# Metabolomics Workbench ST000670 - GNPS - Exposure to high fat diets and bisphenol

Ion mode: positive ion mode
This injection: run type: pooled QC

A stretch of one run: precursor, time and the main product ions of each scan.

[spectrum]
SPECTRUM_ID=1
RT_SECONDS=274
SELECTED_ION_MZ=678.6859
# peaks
	678.6844 0.97
	673.5259 0.39
	341.3519 0.35
	341.0943 0.06
	340.3482 1.00
	339.3448 0.98
	338.3416 0.35
	323.3217 0.11
	322.3184 0.09
	184.0727 0.10

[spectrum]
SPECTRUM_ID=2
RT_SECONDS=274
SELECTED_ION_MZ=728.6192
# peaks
	678.6838 0.31
	391.2840 1.00
	341.3512 0.08
	340.3484 0.23
	339.3441 0.20
	338.3409 0.06
	279.1582 0.14
	261.1481 0.03
	167.0331 0.16
	149.0228 0.46

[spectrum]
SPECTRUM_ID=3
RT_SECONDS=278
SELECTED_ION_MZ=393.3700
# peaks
	393.3730 0.14
	281.1637 0.10
	280.1652 0.07
	169.0390 0.10
	168.0359 0.13
	167.0324 0.15
	151.0275 0.59
	150.0265 0.95
	149.0223 1.00
	109.1013 0.12

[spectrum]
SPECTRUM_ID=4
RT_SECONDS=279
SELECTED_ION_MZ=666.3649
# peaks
	666.3687 0.87
	638.3368 0.03
	621.3104 1.00
	565.2479 0.11
	509.1862 0.17
	453.1230 0.05
	335.1775 0.03
	279.1139 0.03
	271.2050 0.02
	223.0518 0.02

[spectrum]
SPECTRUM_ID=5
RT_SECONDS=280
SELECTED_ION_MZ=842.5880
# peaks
	842.5897 1.00
	839.8912 0.01
	824.5795 0.17
	666.3663 0.14
	621.3096 0.17
	565.2487 0.02
	509.1853 0.02
	453.1209 0.01
	184.0729 0.15

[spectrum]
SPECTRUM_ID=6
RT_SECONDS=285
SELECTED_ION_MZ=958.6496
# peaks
	958.6445 0.46
	708.4133 0.32
	622.3119 0.01
	621.3105 1.00
	565.2481 0.09
	509.1851 0.07
	453.1225 0.01
	338.3407 0.01
	335.1774 0.02

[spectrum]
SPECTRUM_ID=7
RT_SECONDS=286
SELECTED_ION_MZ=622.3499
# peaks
	566.2507 0.77
	565.2467 0.12
	510.1883 1.00
	509.1841 0.35
	454.1260 0.25
	453.1222 0.15
	336.1803 0.15
	335.1762 0.12
	279.1138 0.13
	223.0516 0.16

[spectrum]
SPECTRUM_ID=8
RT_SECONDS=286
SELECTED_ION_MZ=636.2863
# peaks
	622.3118 1.00
	566.2486 0.17
	510.1875 0.78
	509.1841 0.24
	454.1257 0.36
	453.1224 0.26
	280.1182 0.14
	279.1139 0.17
	224.0542 0.18
	223.0515 0.29

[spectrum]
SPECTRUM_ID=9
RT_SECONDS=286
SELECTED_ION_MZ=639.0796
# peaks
	622.3112 1.00
	621.3088 0.26
	566.2492 0.41
	565.2471 0.18
	510.1874 0.32
	509.1843 0.28
	454.1266 0.11
	453.1227 0.11
	336.1809 0.11
	335.1772 0.10

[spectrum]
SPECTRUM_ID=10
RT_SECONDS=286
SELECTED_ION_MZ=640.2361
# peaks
	623.3159 1.00
	622.3141 0.14
	567.2546 0.20
	566.2512 0.08
	511.1920 0.21
	510.1891 0.18
	509.1846 0.04
	455.1299 0.04
	454.1260 0.06
	223.0516 0.03

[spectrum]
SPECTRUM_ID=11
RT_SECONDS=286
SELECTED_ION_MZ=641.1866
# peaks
	624.3201 1.00
	623.3167 0.18
	568.2563 0.11
	567.2537 0.07
	512.1935 0.10
	511.1910 0.14
	510.1881 0.05
	456.1306 0.02
	455.1273 0.04
	454.1248 0.02

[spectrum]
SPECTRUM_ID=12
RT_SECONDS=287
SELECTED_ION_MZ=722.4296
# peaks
	722.4270 1.00
	694.3977 0.04
	679.3625 0.05
	621.3087 0.50
	579.5315 0.01
	565.2446 0.02
	509.1812 0.03
	453.1205 0.01
	433.1536 0.01
	102.1281 0.22

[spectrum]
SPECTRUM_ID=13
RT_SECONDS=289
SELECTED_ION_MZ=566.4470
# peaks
	566.4533 1.00
	510.1871 0.37
	509.1832 0.06
	454.1258 0.08
	453.1228 0.03
	280.1176 0.03
	279.1145 0.04
	224.0546 0.04
	223.0510 0.07
	184.0733 0.03

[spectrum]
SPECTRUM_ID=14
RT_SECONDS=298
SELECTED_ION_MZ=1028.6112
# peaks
	1028.6188 0.27
	774.5648 0.62
	638.3376 0.36
	621.3112 1.00
	565.2502 0.08
	509.1885 0.02
	391.2841 0.39
	279.1592 0.02
	184.0729 0.04
	149.0222 0.05

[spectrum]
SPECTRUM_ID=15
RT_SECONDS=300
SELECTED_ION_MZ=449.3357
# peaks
	449.3368 0.30
	436.3398 0.65
	419.3151 0.24
	413.2673 0.68
	391.2834 0.68
	279.1753 0.10
	279.1560 0.11
	167.0334 0.10
	149.0224 0.66
	59.0614 1.00

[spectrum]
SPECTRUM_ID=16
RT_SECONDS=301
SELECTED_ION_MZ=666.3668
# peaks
	666.3672 0.89
	643.4391 0.03
	643.2928 0.76
	638.3342 0.04
	626.4128 0.07
	621.3102 1.00
	565.2474 0.16
	509.1848 0.10
	453.1240 0.03
	335.1765 0.01

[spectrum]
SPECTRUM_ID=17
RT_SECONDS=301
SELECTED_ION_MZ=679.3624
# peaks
	679.3621 1.00
	666.3671 0.55
	643.2907 0.22
	638.3300 0.02
	626.4140 0.02
	621.3071 0.62
	619.1859 0.04
	565.2465 0.08
	509.1852 0.06
	59.0622 0.16

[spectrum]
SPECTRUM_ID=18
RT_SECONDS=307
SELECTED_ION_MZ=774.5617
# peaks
	774.5613 0.78
	675.5415 1.00
	675.4222 0.05
	657.5339 0.01
	616.1754 0.07
	615.1771 0.01
	184.0727 0.52

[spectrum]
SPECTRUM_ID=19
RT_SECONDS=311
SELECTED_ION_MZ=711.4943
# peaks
	711.4961 1.00
	670.4653 0.18
	653.4384 0.21
	616.1750 0.48
	608.4635 0.18
	557.1632 0.09
	519.3685 0.15
	501.3570 0.08
	385.2921 0.10
	59.0620 0.07

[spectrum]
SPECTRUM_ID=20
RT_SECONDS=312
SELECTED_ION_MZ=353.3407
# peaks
	279.0916 1.00
	237.0634 0.27
	219.0560 0.94
	195.0535 0.12
	195.0155 0.53
	177.0442 0.19
	173.0488 0.20
	167.0501 0.25
	149.0229 0.55
	69.0723 0.13

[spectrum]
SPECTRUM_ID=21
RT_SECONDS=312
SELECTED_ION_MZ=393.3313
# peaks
	393.3325 0.11
	391.2829 0.20
	279.1573 0.05
	209.0794 0.02
	191.0693 0.02
	168.0376 0.02
	167.0338 0.09
	151.0269 0.05
	150.0261 0.08
	149.0230 1.00

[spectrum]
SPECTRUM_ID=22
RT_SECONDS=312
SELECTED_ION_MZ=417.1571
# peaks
	417.1614 0.60
	393.3325 0.79
	393.2932 0.42
	391.2838 0.59
	279.1593 0.30
	167.0333 0.09
	151.0278 0.28
	150.0253 0.35
	149.0220 1.00
	147.1141 0.08

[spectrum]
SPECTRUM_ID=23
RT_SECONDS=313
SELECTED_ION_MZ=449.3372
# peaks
	449.3365 0.23
	419.3495 0.08
	417.1609 0.13
	393.3579 0.02
	393.3353 0.03
	391.2778 0.09
	275.1813 0.07
	159.0811 0.02
	149.0228 0.07
	59.0623 1.00

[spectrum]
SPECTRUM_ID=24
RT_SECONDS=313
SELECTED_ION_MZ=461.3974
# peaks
	461.4038 0.88
	449.3383 1.00
	429.3754 0.26
	419.3543 0.18
	417.1895 0.16
	417.1527 0.47
	393.3307 0.22
	391.2774 0.22
	149.0975 0.15
	149.0252 0.22

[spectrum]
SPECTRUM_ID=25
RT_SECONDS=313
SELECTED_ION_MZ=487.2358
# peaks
	487.2376 0.58
	461.4258 0.16
	461.4022 0.28
	461.3480 0.15
	449.3393 0.39
	429.3732 0.17
	419.3506 0.19
	417.1551 1.00
	393.3076 0.16
	147.0182 0.18

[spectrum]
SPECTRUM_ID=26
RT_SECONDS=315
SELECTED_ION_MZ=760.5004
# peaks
	760.5018 0.74
	758.1295 0.04
	549.4863 0.41
	339.2905 0.04
	313.2732 0.08
	311.2579 0.08
	285.2435 0.04
	185.0761 0.05
	184.0723 1.00
	59.0624 0.07

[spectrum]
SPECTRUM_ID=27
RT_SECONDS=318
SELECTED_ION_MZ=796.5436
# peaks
	796.5466 0.24
	723.5412 1.00
	705.5537 0.01
	701.5555 0.04
	664.4678 0.44
	540.4738 0.38
	500.4829 0.01
	184.0718 0.04

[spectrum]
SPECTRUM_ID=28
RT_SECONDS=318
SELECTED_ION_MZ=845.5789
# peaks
	845.5815 1.00
	843.5817 0.01
	842.5880 0.52
	824.5779 0.03
	822.5013 0.37
	662.4477 0.01
	632.3315 0.02
	564.3385 0.04
	219.1740 0.05
	184.0723 0.06

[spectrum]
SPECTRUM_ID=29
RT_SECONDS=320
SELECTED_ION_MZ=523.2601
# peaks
	523.2583 1.00
	436.3406 0.37
	391.2829 0.29
	253.1195 0.07
	215.0806 0.10
	167.0320 0.05
	159.0792 0.55
	159.0184 0.09
	149.0227 0.13
	131.0846 0.07

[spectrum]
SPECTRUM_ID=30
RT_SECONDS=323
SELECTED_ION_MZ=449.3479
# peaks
	447.3721 0.04
	447.3455 0.17
	447.2973 0.02
	430.3758 0.06
	307.1938 0.03
	166.0943 0.05
	165.0904 0.06
	163.1064 0.02
	149.0226 0.10
	59.0621 1.00

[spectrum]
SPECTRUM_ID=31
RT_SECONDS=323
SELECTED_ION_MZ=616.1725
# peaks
	616.1749 1.00
	599.4579 0.01
	599.1332 0.01
	557.1588 0.13
	498.1474 0.01
	449.3862 0.01
	449.3398 0.12
	447.3544 0.01
	430.3697 0.01
	301.0754 0.02

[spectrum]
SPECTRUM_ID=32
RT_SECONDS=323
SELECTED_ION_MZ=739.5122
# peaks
	739.5077 0.90
	680.4384 0.12
	676.2344 0.08
	616.4667 0.04
	616.1758 1.00
	557.1630 0.13
	498.1502 0.02
	449.3329 0.03
	118.1196 0.01
	88.1118 0.03

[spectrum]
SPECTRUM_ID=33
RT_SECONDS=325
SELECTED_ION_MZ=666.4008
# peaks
	649.3360 0.02
	643.3282 0.42
	643.2949 0.08
	621.3448 1.00
	619.3911 0.01
	415.1816 0.04
	366.3724 0.01

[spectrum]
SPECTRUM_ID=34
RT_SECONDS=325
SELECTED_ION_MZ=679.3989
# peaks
	679.3926 0.44
	670.4648 0.30
	653.4413 1.00
	643.3284 0.03
	621.3466 0.09
	519.3655 0.04
	385.2943 0.03
	340.3593 0.06
	119.0855 0.03
	59.0622 0.05

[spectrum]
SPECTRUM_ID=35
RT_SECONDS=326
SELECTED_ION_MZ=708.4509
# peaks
	708.4453 0.64
	698.4977 1.00
	656.1708 0.02
	653.4410 0.39
	621.3481 0.05
	519.3657 0.03
	385.2931 0.03
	119.0851 0.02
	88.1128 0.09

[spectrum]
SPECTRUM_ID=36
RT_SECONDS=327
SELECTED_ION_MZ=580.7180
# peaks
	563.3260 0.34
	507.2659 0.15
	451.2040 0.15
	431.3833 0.09
	424.4225 0.14
	424.3795 0.07
	424.3324 0.10
	340.3572 1.00
	239.1469 0.07
	88.1126 0.07

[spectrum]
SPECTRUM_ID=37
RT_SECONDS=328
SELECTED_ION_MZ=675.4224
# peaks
	675.4206 1.00
	653.5811 0.02
	653.5366 0.02
	653.4380 0.24
	617.1839 0.05
	616.1727 0.06
	615.1881 0.03
	580.5474 0.02
	557.1703 0.01
	184.0713 0.09

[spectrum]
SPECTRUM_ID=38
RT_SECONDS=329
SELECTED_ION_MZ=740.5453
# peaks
	740.5449 0.37
	701.5579 1.00
	683.5474 0.01
	184.0727 0.31
	88.1115 0.03

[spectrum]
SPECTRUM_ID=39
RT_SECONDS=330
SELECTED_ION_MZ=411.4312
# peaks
	411.4313 0.24
	388.3546 1.00
	371.3112 0.06
	352.3642 0.03
	347.3773 0.06
	281.1883 0.01
	259.2000 0.12
	59.0686 0.01

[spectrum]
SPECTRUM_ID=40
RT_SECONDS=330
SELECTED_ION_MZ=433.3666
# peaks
	433.3664 0.20
	431.3712 0.73
	429.3715 1.00
	413.2626 0.12
	217.1181 0.03
	191.1035 0.03
	179.1075 0.03
	167.0696 0.08
	166.1081 0.05
	165.0900 0.10

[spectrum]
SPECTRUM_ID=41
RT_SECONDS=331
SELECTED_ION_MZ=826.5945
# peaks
	826.5881 0.21
	808.5851 0.09
	778.5376 1.00
	778.2299 0.04
	767.4579 0.02
	754.5346 0.14
	689.5522 0.04
	643.4678 0.02
	436.3362 0.02
	184.0724 0.24

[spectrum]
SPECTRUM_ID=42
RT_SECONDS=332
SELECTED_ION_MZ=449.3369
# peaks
	449.3351 0.20
	447.3463 0.90
	436.3426 0.35
	429.3726 0.22
	391.2821 0.18
	307.1830 0.10
	289.1816 0.14
	165.0904 0.23
	149.0225 0.39
	59.0624 1.00

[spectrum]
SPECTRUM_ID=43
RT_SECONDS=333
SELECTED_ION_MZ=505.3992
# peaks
	449.3827 0.13
	449.3495 0.27
	447.3825 0.26
	447.3475 0.46
	447.2878 0.07
	436.6966 0.10
	436.3560 0.07
	430.3782 0.10
	165.0904 0.07
	59.0623 1.00

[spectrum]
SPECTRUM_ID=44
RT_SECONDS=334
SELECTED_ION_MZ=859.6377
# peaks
	859.6395 0.18
	802.5994 0.09
	802.5354 1.00
	800.5709 0.18
	800.5231 0.36
	758.5717 0.22
	743.4572 0.09
	619.4732 0.14
	413.2669 0.50
	184.0738 0.09

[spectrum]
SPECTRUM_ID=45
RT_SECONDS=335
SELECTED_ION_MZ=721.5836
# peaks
	721.5825 0.53
	712.5463 0.02
	711.5414 1.00
	709.2735 0.01
	652.4642 0.40
	652.1456 0.01
	616.1785 0.02
	528.4734 0.27
	185.0745 0.01
	184.0728 0.22

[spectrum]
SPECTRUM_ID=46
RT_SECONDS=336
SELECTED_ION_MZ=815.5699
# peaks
	815.5624 0.10
	776.5176 1.00
	776.2278 0.04
	774.5627 0.06
	717.4462 0.17
	593.4521 0.17
	371.0988 0.02
	233.1899 0.02
	219.1734 0.06
	184.0735 0.02

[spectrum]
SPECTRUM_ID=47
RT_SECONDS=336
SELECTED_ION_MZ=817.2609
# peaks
	815.5717 0.44
	815.5257 0.10
	800.5236 0.12
	776.5184 1.00
	730.5417 0.15
	717.4510 0.12
	593.4523 0.15
	219.1739 0.34
	184.0734 0.13
	179.1051 0.11

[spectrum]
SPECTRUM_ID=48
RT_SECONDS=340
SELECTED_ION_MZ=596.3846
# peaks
	596.3835 0.21
	568.3568 0.06
	551.3255 1.00
	499.2535 0.02
	495.2640 0.39
	439.2556 0.01
	439.2019 0.65
	437.8051 0.01
	383.1391 0.23
	327.0787 0.12

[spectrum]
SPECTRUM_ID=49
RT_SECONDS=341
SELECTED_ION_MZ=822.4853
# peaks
	822.4813 1.00
	803.5571 0.28
	786.5270 0.05
	620.4792 0.01
	221.1798 0.08
	220.1773 0.32
	219.1743 0.40
	204.1471 0.01
	203.1433 0.01
	184.0723 0.01

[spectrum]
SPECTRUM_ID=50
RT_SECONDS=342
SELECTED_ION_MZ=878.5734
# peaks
	845.5856 0.29
	842.5757 1.00
	826.5275 0.08
	819.4914 0.02
	758.5813 0.02
	758.5616 0.02
	755.5457 0.02
	695.4892 0.02
	601.5178 0.02
	184.0727 0.05

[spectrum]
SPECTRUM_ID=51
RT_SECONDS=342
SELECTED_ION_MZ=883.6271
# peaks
	883.6277 0.47
	878.5572 1.00
	845.5926 0.19
	842.5770 0.67
	826.5300 0.04
	819.4854 0.08
	818.4760 0.03
	695.4949 0.07
	184.0723 0.07
	100.1118 0.04

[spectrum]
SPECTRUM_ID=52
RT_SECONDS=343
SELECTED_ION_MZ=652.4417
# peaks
	652.4446 0.26
	635.3602 0.60
	617.5204 0.03
	609.5626 0.03
	609.5289 0.04
	609.4601 0.09
	609.3818 1.00
	594.4776 0.05
	473.3559 0.03
	102.1277 0.04

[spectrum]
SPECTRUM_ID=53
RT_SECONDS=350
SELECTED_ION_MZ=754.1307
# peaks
	717.5888 1.00
	699.5767 0.09
	616.1788 0.01
	516.5130 0.01
	184.0721 0.65

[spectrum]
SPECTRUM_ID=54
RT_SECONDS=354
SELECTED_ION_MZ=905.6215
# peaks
	888.5674 0.15
	628.5375 1.00
	627.5339 0.22
	342.3080 0.02
	341.3044 0.03

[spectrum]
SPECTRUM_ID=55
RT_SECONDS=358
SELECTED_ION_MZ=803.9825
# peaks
	788.6036 0.23
	788.5190 0.88
	784.5747 0.26
	783.5730 0.70
	782.5707 0.56
	745.4781 0.63
	647.5034 0.77
	621.4855 0.57
	599.5045 0.12
	184.0728 1.00

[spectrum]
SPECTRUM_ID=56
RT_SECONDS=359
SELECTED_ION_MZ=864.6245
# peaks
	864.6193 0.22
	828.5493 0.29
	806.5684 1.00
	769.4768 0.06
	645.4841 0.07
	184.0724 0.12

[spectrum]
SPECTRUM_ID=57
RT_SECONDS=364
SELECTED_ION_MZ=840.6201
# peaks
	840.6157 0.33
	820.5719 0.05
	820.5286 0.10
	782.5702 1.00
	781.4757 0.03
	761.4500 0.02
	657.4811 0.02
	184.0727 0.14

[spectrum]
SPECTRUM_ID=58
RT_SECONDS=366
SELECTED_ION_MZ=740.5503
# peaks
	740.5485 1.00
	729.5894 0.81
	729.5244 0.04
	728.5164 0.01
	711.5770 0.01
	670.4551 0.01
	599.5027 0.43
	546.4604 0.01
	184.0728 0.60
	124.9978 0.01

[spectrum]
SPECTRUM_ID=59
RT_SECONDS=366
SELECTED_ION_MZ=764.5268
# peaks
	764.5367 0.89
	756.5523 1.00
	706.5336 0.04
	623.5008 0.43
	579.5320 0.02
	573.4805 0.01
	496.3365 0.01
	337.2740 0.03
	184.0729 0.60
	124.9996 0.01

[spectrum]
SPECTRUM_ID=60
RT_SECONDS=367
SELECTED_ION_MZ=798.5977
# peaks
	798.5908 1.00
	764.5407 0.92
	756.5515 0.23
	706.5377 0.05
	623.5011 0.60
	579.5299 0.03
	391.2847 0.12
	337.2709 0.04
	184.0723 0.21
	149.0232 0.03

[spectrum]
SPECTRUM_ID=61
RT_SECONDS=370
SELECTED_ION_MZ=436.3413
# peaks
	436.3352 0.62
	391.2841 0.24
	353.2202 0.23
	279.1601 0.40
	222.2662 0.07
	167.0344 0.27
	149.0222 1.00
	71.0934 0.14

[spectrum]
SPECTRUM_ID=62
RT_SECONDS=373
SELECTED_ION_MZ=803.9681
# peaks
	784.5746 0.30
	783.5703 1.00
	782.5653 0.87
	758.5710 0.04
	745.4743 0.32
	705.5873 0.77
	682.5578 0.03
	621.4835 0.30
	185.0759 0.05
	184.0724 0.72

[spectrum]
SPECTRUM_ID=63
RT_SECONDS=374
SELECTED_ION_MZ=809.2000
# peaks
	807.5695 0.24
	806.9927 0.03
	186.0768 0.08
	185.0752 0.21
	184.0726 1.00
	124.9989 0.02

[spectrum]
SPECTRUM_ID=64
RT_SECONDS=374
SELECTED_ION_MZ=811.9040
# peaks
	809.5799 1.00
	808.5745 0.25
	782.5677 0.01
	627.5338 0.01
	186.0774 0.05
	185.0757 0.08
	184.0721 0.32

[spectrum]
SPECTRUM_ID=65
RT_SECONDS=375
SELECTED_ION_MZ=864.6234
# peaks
	864.6126 0.13
	812.5898 0.14
	811.5920 1.00
	809.5792 0.64
	808.5741 0.16
	806.5673 0.42
	782.5635 0.05
	526.3336 0.03
	185.0741 0.03
	184.0714 0.18

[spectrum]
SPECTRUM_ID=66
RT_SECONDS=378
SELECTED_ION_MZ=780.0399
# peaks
	761.5826 0.04
	760.5749 0.50
	759.5718 1.00
	758.5684 0.64
	756.5533 0.33
	721.4755 0.28
	597.4843 0.25
	575.5024 0.07
	185.0758 0.07
	184.0728 0.74

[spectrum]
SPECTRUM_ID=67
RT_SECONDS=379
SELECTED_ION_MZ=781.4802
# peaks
	760.5734 0.21
	759.5734 0.43
	758.5693 0.64
	722.4805 0.39
	721.4774 0.26
	621.4867 0.08
	598.4882 0.33
	597.4839 0.22
	576.5048 0.07
	184.0728 1.00

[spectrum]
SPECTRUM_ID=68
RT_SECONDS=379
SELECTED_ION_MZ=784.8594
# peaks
	782.0626 0.07
	781.5539 0.02
	186.0776 0.15
	185.0762 0.37
	184.0733 1.00
	124.9995 0.03

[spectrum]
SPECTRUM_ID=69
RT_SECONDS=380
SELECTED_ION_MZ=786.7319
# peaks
	784.5764 0.53
	784.0637 0.04
	187.0804 0.04
	186.0772 0.21
	185.0761 0.31
	184.0729 1.00

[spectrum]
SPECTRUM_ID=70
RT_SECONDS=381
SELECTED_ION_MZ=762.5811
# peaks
	762.5827 1.00
	760.5751 0.01
	187.0801 0.01
	186.0770 0.07
	185.0756 0.08
	184.0727 0.17

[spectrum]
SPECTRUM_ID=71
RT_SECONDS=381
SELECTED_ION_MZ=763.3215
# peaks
	761.5767 0.39
	761.1336 0.03
	188.0826 0.04
	187.0810 0.14
	186.0764 0.53
	185.0757 0.46
	184.0723 1.00

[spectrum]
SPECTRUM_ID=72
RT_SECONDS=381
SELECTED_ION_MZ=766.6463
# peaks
	763.5856 0.22
	762.5810 0.16
	758.5681 1.00
	625.5101 0.10
	624.5019 0.01
	581.5415 0.03
	580.5364 0.07
	579.5293 0.02
	186.0779 0.01
	184.0724 0.23

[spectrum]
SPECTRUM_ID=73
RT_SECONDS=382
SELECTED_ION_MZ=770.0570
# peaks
	760.5750 0.02
	759.5710 0.08
	758.5679 0.09
	753.5543 0.02
	751.5504 0.03
	581.5394 0.24
	580.5369 0.36
	579.5334 1.00
	327.2885 0.02
	184.0724 0.07

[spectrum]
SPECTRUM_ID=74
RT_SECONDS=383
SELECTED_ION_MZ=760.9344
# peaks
	758.1365 0.05
	186.0774 0.17
	185.0760 0.39
	184.0731 1.00
	124.9993 0.04
	86.0973 0.02

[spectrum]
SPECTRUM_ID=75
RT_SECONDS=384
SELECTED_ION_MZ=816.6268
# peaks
	816.6147 0.34
	809.5847 0.08
	808.5817 0.63
	806.5666 0.93
	805.6185 0.06
	785.5850 0.04
	784.5833 0.05
	758.5677 1.00
	623.5012 0.04
	184.0725 0.48

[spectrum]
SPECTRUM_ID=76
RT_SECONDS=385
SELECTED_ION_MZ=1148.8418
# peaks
	816.6066 0.25
	808.5822 0.35
	806.5685 0.06
	782.5657 0.09
	781.5555 0.10
	780.5511 0.15
	759.5724 0.11
	758.5674 1.00
	675.5300 0.03
	184.0714 0.15

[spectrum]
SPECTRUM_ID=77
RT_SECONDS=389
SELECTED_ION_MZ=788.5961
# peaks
	788.5976 1.00
	784.5822 0.21
	758.5669 0.01
	601.5154 0.01
	522.3537 0.01
	187.0803 0.01
	186.0768 0.05
	185.0753 0.05
	184.0725 0.35
	124.9993 0.01

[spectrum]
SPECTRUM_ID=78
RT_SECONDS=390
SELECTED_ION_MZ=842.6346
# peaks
	842.6279 0.50
	796.5839 0.66
	784.5837 1.00
	759.5749 0.02
	580.5363 0.05
	184.0727 0.35

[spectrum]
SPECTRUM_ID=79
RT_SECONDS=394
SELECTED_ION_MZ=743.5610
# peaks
	731.6040 0.39
	602.5209 1.00
	601.5173 0.08
	184.0727 0.22

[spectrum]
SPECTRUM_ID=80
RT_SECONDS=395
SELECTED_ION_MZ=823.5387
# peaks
	812.6031 1.00
	811.5984 0.04
	186.0763 0.02
	185.0760 0.05
	184.0724 0.18

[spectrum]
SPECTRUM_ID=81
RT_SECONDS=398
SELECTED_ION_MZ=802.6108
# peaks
	802.6061 0.44
	792.5892 1.00
	784.6060 0.46
	734.5678 0.02
	651.5345 0.03
	640.5643 0.03
	622.5545 0.20
	604.5456 0.06
	264.2673 0.13
	184.0723 0.26

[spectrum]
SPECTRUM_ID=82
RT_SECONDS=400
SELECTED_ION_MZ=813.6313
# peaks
	811.0045 0.03
	796.5852 0.83
	186.0770 0.14
	185.0759 0.21
	184.0730 1.00

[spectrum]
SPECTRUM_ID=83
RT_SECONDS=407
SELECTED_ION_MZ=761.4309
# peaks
	759.1512 0.18
	497.3430 0.03
	496.3391 0.03
	185.0750 0.28
	184.9595 0.07
	184.8628 0.04
	184.8507 0.02
	184.0726 1.00
	124.9998 0.08
	86.0974 0.03

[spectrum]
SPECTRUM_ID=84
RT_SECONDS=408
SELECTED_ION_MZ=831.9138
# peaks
	811.6078 0.23
	810.6050 0.16
	798.5267 0.18
	779.5722 0.24
	763.5955 1.00
	760.5823 0.12
	577.5205 0.13
	504.3408 0.24
	478.3310 0.20
	184.0725 0.52

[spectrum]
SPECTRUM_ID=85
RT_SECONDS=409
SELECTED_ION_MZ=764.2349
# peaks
	762.1490 0.04
	579.5334 0.13
	187.0806 0.07
	186.0774 0.36
	185.0760 0.41
	184.0731 1.00
	124.9997 0.03

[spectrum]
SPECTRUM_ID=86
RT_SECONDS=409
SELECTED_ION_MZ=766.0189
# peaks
	763.5961 1.00
	625.5189 0.68
	581.5414 0.04
	579.5364 0.09
	577.5176 0.05
	339.2881 0.05
	187.0795 0.06
	186.0773 0.25
	185.0762 0.22
	184.0730 0.77

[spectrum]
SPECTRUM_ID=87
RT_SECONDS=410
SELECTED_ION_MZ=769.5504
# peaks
	766.5716 0.13
	765.6008 0.03
	764.5989 0.04
	762.5919 0.11
	761.5894 0.90
	760.5865 1.00
	628.5375 0.24
	625.5195 0.05
	185.0760 0.07
	184.0732 0.69

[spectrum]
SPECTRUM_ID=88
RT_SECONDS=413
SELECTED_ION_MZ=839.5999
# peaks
	834.5981 1.00
	783.5720 0.02
	651.5369 0.01
	186.0775 0.01
	185.0767 0.02
	184.0730 0.44

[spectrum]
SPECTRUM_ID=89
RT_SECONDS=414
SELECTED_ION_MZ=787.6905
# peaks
	785.0817 0.18
	525.3727 0.03
	524.3696 0.02
	185.0749 0.34
	184.9599 0.06
	184.8643 0.02
	184.8500 0.03
	184.0725 1.00
	124.9994 0.07
	86.0973 0.03

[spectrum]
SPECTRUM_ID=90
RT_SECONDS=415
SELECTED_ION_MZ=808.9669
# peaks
	789.6082 0.06
	788.6045 0.13
	787.6030 0.45
	786.5981 0.10
	750.5098 0.05
	749.5075 0.13
	625.5151 0.13
	603.5298 0.04
	185.0761 0.09
	184.0728 1.00

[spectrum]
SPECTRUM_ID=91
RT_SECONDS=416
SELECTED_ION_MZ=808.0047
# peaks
	788.6041 0.34
	787.6039 1.00
	786.5997 0.76
	749.5078 0.20
	625.5154 0.17
	536.1648 0.25
	503.1092 0.08
	415.0361 0.06
	299.0613 0.25
	184.0728 0.93

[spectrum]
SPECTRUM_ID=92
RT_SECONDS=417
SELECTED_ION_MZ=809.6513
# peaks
	809.6458 0.24
	807.9991 0.02
	787.6027 0.04
	786.6002 0.07
	750.5121 0.03
	749.5090 0.02
	626.5168 0.02
	625.5133 0.01
	184.0731 1.00
	124.9991 0.02

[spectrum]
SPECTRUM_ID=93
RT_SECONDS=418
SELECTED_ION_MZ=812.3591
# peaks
	810.5977 0.04
	810.0032 0.09
	186.0774 0.11
	185.0758 0.31
	184.0729 1.00
	124.9993 0.03

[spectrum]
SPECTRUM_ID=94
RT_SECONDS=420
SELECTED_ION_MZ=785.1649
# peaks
	783.5721 0.09
	783.0672 0.02
	782.5643 0.02
	761.5853 0.01
	760.5815 0.02
	186.0768 0.01
	185.0755 0.08
	184.0727 1.00
	124.9996 0.02

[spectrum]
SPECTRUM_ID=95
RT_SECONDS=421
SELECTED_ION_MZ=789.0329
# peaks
	787.0823 0.01
	786.5984 0.03
	786.0809 0.03
	186.0772 0.12
	185.0759 0.27
	184.0731 1.00
	124.9992 0.03
	86.0970 0.01

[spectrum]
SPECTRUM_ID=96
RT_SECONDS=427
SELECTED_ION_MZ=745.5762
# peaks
	745.5700 1.00
	734.5697 0.13
	604.5394 1.00
	603.5352 0.08
	185.0757 0.01
	184.0728 0.10

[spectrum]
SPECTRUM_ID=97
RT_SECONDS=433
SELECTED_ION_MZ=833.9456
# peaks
	814.6188 0.03
	813.6201 0.12
	812.6154 1.00
	775.5223 0.16
	774.5150 0.03
	651.5303 0.15
	650.5168 0.03
	629.5518 0.03
	184.0731 0.82
	124.9994 0.02

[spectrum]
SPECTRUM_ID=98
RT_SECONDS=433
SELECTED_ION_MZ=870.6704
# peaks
	870.6671 0.18
	837.6196 1.00
	812.6156 0.85
	524.3712 0.01
	185.0757 0.09
	184.0727 0.56
	124.9996 0.02

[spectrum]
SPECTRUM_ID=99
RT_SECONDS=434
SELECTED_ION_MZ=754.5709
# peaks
	754.5724 0.22
	746.6053 1.00
	613.5553 0.17
	369.3526 0.02
	184.0730 0.42

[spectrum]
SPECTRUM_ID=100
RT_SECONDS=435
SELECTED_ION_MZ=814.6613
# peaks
	812.0154 0.05
	800.6163 0.65
	186.0770 0.07
	185.0759 0.18
	184.0733 1.00
